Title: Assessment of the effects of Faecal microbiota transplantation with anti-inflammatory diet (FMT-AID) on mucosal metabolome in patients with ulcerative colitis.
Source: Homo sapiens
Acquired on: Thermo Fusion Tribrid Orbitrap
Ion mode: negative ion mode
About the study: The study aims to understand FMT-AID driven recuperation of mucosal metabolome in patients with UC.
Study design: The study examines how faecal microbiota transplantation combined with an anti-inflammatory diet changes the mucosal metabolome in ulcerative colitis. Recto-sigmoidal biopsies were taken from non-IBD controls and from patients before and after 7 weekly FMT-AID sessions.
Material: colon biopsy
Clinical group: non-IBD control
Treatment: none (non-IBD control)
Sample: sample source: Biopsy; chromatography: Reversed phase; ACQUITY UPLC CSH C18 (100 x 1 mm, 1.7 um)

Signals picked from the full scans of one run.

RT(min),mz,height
4.36,184.993,1.2e4
4.36,111.009,1.1e4
4.36,166.999,1.0e4
4.36,173.045,8.9e3
4.36,187.061,8.3e3
4.39,362.017,7.8e4
4.39,355.000,7.3e4
4.39,300.047,7.1e4
4.39,428.068,5.9e4
4.39,593.147,5.1e4
4.39,312.003,3.9e4
4.39,138.987,3.1e4
4.39,430.005,2.8e4
4.39,404.982,2.6e4
4.39,431.076,2.5e4
4.39,310.002,2.4e4
4.39,542.061,2.2e4
4.39,358.977,2.1e4
4.39,368.034,1.9e4
4.39,284.991,1.9e4
4.39,158.941,1.9e4
4.39,263.997,1.7e4
4.39,376.982,1.7e4
4.39,395.157,1.6e4
4.39,246.994,1.5e4
4.39,351.005,1.5e4
4.39,265.004,1.3e4
4.39,278.052,1.2e4
4.39,496.056,1.2e4
4.39,353.021,1.2e4
4.39,497.992,1.1e4
4.39,436.022,1.1e4
4.39,320.052,1.1e4
4.39,423.988,1.1e4
4.39,490.975,1.1e4
4.39,133.031,1.0e4
4.39,237.917,9.6e3
4.39,137.991,9.5e3
4.39,491.976,7.2e3
4.42,399.151,2.9e4
4.42,213.125,2.0e4
4.42,147.045,1.3e4
4.45,296.100,6.9e4
4.45,300.182,6.4e4
4.45,91.013,3.5e4
4.45,204.942,3.4e4
4.45,639.119,2.7e4
4.45,90.995,2.0e4
4.45,342.106,2.0e4
4.45,655.114,1.3e4
4.45,472.970,1.3e4
4.45,316.152,9.8e3
4.45,248.910,6.5e3
4.48,298.070,9.0e4
4.48,422.026,6.6e4
4.48,217.119,3.6e4
4.48,418.013,3.5e4
4.48,395.007,3.1e4
4.48,162.934,1.2e4
4.48,142.925,1.1e4
4.48,265.083,1.1e4
4.51,405.036,1.1e5
4.51,366.131,6.4e4
4.51,91.001,2.8e4
4.51,244.130,1.5e4
4.51,212.001,7.4e3
4.51,282.036,7.2e3
4.51,90.908,6.1e3
4.54,145.931,1.1e5
4.54,470.226,2.8e4
4.54,151.023,1.7e4
4.54,190.018,1.4e4
4.54,291.884,1.3e4
4.54,136.040,1.0e4
4.54,112.040,1.0e4
4.57,241.083,4.2e4
4.57,294.085,3.6e4
4.57,277.060,3.5e4
4.57,304.079,2.8e4
4.57,246.098,2.4e4
4.57,365.884,2.1e4
4.57,236.930,2.0e4
4.57,167.035,1.9e4
4.57,352.115,1.3e4
4.57,158.046,1.2e4
4.57,279.057,9.4e3
4.57,231.135,9.1e3
4.57,403.879,8.2e3
4.57,281.089,8.1e3
4.57,240.903,7.8e3
4.57,337.889,6.2e3
4.57,103.920,6.0e3
4.60,239.903,1.1e5
4.60,301.152,4.0e4
4.60,352.854,1.4e4
4.60,297.084,1.2e4
4.60,155.035,1.0e4
4.60,291.865,9.5e3
4.60,237.908,8.5e3
4.60,326.904,7.4e3
